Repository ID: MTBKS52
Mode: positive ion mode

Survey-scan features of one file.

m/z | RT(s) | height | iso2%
110.000 | 42 | 7.8e2 | -
670.837 | 42 | 1.8e2 | -
642.876 | 42 | 1.8e2 | -
268.949 | 42 | 1.6e2 | -
114.988 | 42 | 1.6e2 | 17
672.833 | 42 | 1.5e2 | -
202.973 | 42 | 1.4e2 | -
444.828 | 42 | 1.1e2 | -
270.950 | 42 | 8.8e1 | -
526.906 | 42 | 8.1e1 | -
644.855 | 42 | 7.8e1 | -
610.890 | 42 | 6.4e1 | -
223.987 | 43 | 4.9e2 | -
182.962 | 43 | 4.0e2 | -
200.973 | 43 | 3.4e2 | -
111.009 | 43 | 3.3e2 | -
640.882 | 43 | 3.2e2 | -
112.006 | 43 | 3.0e2 | -
213.916 | 43 | 2.9e2 | -
254.942 | 43 | 2.8e2 | -
641.876 | 43 | 2.5e2 | -
639.886 | 43 | 2.3e2 | -
669.836 | 43 | 2.2e2 | -
413.882 | 43 | 2.0e2 | -
671.835 | 43 | 1.9e2 | -
382.928 | 43 | 1.9e2 | -
224.991 | 43 | 1.7e2 | -
184.962 | 43 | 1.5e2 | -
384.926 | 43 | 1.5e2 | -
128.020 | 43 | 1.4e2 | -
383.932 | 43 | 1.3e2 | -
183.965 | 43 | 1.3e2 | -
231.926 | 43 | 1.2e2 | -
201.975 | 43 | 1.2e2 | -
112.969 | 43 | 1.0e2 | -
643.868 | 43 | 9.9e1 | -
527.883 | 43 | 7.7e1 | -
702.789 | 43 | 7.4e1 | -
412.926 | 43 | 6.9e1 | -
256.941 | 43 | 6.3e1 | -
613.887 | 43 | 6.2e1 | -
555.857 | 43 | 6.1e1 | -
244.869 | 43 | 5.6e1 | -
611.886 | 43 | 5.5e1 | -
225.987 | 43 | 1.6e2 | -
151.037 | 43 | 1.5e2 | -
299.902 | 43 | 1.2e2 | -
414.886 | 43 | 1.1e2 | -
214.916 | 43 | 9.3e1 | -
524.904 | 43 | 7.6e1 | -
215.915 | 43 | 6.6e1 | -
296.944 | 43 | 6.3e1 | -
100.026 | 43 | 6.1e1 | -
701.793 | 43 | 6.0e1 | -
674.820 | 43 | 5.8e1 | -
140.962 | 44 | 2.5e2 | -
255.942 | 44 | 8.5e1 | -
300.900 | 44 | 5.7e1 | -
494.809 | 46 | 3.5e2 | -
410.849 | 46 | 2.1e2 | -
478.836 | 46 | 2.1e2 | -
646.759 | 46 | 1.7e2 | -
562.801 | 46 | 1.6e2 | -
798.704 | 46 | 1.4e2 | -
496.809 | 46 | 1.4e2 | -
730.723 | 46 | 1.3e2 | -
714.744 | 46 | 1.1e2 | -
510.782 | 47 | 4.2e2 | -
426.821 | 47 | 3.6e2 | -
428.822 | 47 | 1.2e2 | -
664.734 | 47 | 9.2e1 | -
274.872 | 47 | 1.3e3 | 26
122.923 | 47 | 1.2e3 | -
190.912 | 47 | 4.7e2 | -
526.759 | 47 | 3.4e2 | -
124.923 | 47 | 2.1e2 | -
358.836 | 47 | 2.1e2 | -
364.791 | 47 | 1.7e2 | -
820.637 | 47 | 1.4e2 | -
684.662 | 47 | 1.4e2 | -
836.614 | 47 | 1.4e2 | -
444.793 | 47 | 1.4e2 | -
678.706 | 47 | 1.3e2 | -
988.561 | 47 | 1.0e2 | -
904.601 | 47 | 9.5e1 | -
670.686 | 47 | 8.3e1 | -
686.663 | 47 | 8.3e1 | -
1140.525 | 47 | 8.2e1 | -
360.832 | 47 | 7.3e1 | -
1078.506 | 47 | 7.3e1 | -
648.751 | 47 | 6.6e1 | -
1090.512 | 47 | 6.4e1 | -
290.846 | 48 | 2.2e3 | -
292.847 | 48 | 7.7e2 | -
208.886 | 48 | 4.5e2 | -
442.796 | 48 | 3.8e2 | -
458.770 | 48 | 1.8e2 | -
528.755 | 48 | 1.5e2 | -
348.816 | 48 | 9.9e1 | -
294.845 | 48 | 9.4e1 | -
544.726 | 48 | 9.0e1 | -
680.703 | 48 | 7.7e1 | -
212.847 | 49 | 2.7e2 | -
185.032 | 49 | 5.3e2 | -
222.029 | 49 | 1.8e2 | -
105.110 | 49 | 1.2e2 | -
196.872 | 49 | 1.0e2 | -
184.074 | 50 | 1.7e2 | -
104.103 | 50 | 4.7e2 | -
258.109 | 50 | 1.3e2 | -
305.136 | 50 | 1.0e2 | -
186.018 | 51 | 6.0e1 | -
148.058 | 51 | 5.7e2 | -
130.048 | 51 | 3.9e2 | -
104.070 | 51 | 2.4e2 | -
102.055 | 51 | 1.1e2 | -
215.019 | 52 | 7.4e1 | -
147.076 | 52 | 2.8e2 | -
203.052 | 53 | 2.6e2 | -
219.028 | 53 | 1.7e2 | -
564.219 | 53 | 8.9e1 | -
563.232 | 53 | 5.8e1 | -
455.114 | 54 | 6.5e2 | -
138.053 | 54 | 3.1e2 | -
439.140 | 54 | 2.6e2 | -
457.111 | 54 | 8.5e1 | -
293.062 | 55 | 5.0e2 | -
129.056 | 55 | 6.0e1 | -
116.070 | 56 | 2.8e2 | -
263.018 | 56 | 2.6e2 | -
247.043 | 56 | 2.2e2 | -
382.079 | 56 | 6.4e2 | -
543.132 | 56 | 5.8e2 | -
383.078 | 56 | 4.8e2 | -
707.221 | 56 | 3.6e2 | -
343.121 | 56 | 2.9e2 | -
366.108 | 56 | 2.8e2 | -
527.157 | 56 | 2.3e2 | -
1065.311 | 56 | 1.3e2 | -
685.243 | 56 | 1.3e2 | -
489.192 | 56 | 1.1e2 | -
523.188 | 56 | 1.0e2 | -
696.223 | 56 | 8.0e1 | -
476.162 | 56 | 7.6e1 | -
666.176 | 56 | 7.6e1 | -
867.263 | 56 | 7.4e1 | -
127.039 | 57 | 2.2e2 | -
145.051 | 57 | 1.5e2 | -
541.134 | 57 | 1.2e2 | -
576.099 | 57 | 9.5e1 | -
123.056 | 57 | 9.3e1 | -
712.689 | 57 | 8.3e1 | -
279.047 | 57 | 8.1e1 | -
163.060 | 57 | 7.8e1 | -
261.042 | 57 | 7.3e1 | -
348.069 | 57 | 5.7e2 | -
723.196 | 57 | 3.1e2 | -
738.155 | 57 | 1.8e2 | 17
325.042 | 57 | 1.5e2 | -
484.116 | 57 | 9.4e1 | -
163.062 | 57 | 9.0e1 | -
514.129 | 57 | 7.5e1 | -
837.129 | 58 | 8.7e1 | -
157.012 | 59 | 6.1e1 | -
495.016 | 59 | 5.5e1 | -
517.009 | 59 | 5.7e1 | -
118.085 | 62 | 5.5e1 | -
277.971 | 66 | 1.1e2 | -
118.087 | 77 | 8.6e1 | -
348.071 | 78 | 4.7e2 | -
161.094 | 79 | 5.4e1 | -
185.008 | 80 | 1.4e2 | -
133.033 | 86 | 7.4e1 | -
150.059 | 86 | 1.0e2 | -
227.018 | 89 | 1.8e2 | -
169.013 | 89 | 1.5e2 | -
449.973 | 89 | 1.0e2 | -
242.991 | 89 | 8.2e1 | -
450.974 | 89 | 6.1e1 | -
405.981 | 89 | 5.9e1 | -
125.024 | 89 | 5.5e1 | -
322.083 | 89 | 7.2e1 | -
247.129 | 89 | 5.3e1 | -
437.972 | 90 | 3.5e2 | -
129.017 | 90 | 2.4e2 | -
337.090 | 90 | 2.0e2 | -
440.983 | 90 | 1.4e2 | -
157.014 | 90 | 8.3e1 | -
147.030 | 90 | 6.1e1 | -
393.980 | 90 | 4.2e2 | -
438.980 | 90 | 3.5e2 | -
139.002 | 90 | 2.5e2 | -
111.008 | 90 | 8.6e1 | -
215.018 | 91 | 2.0e2 | -
442.973 | 91 | 5.3e1 | -
141.960 | 101 | 6.3e1 | -
322.083 | 109 | 1.3e2 | -
141.961 | 109 | 6.1e1 | -
332.134 | 111 | 9.7e1 | -
113.033 | 111 | 8.6e1 | -
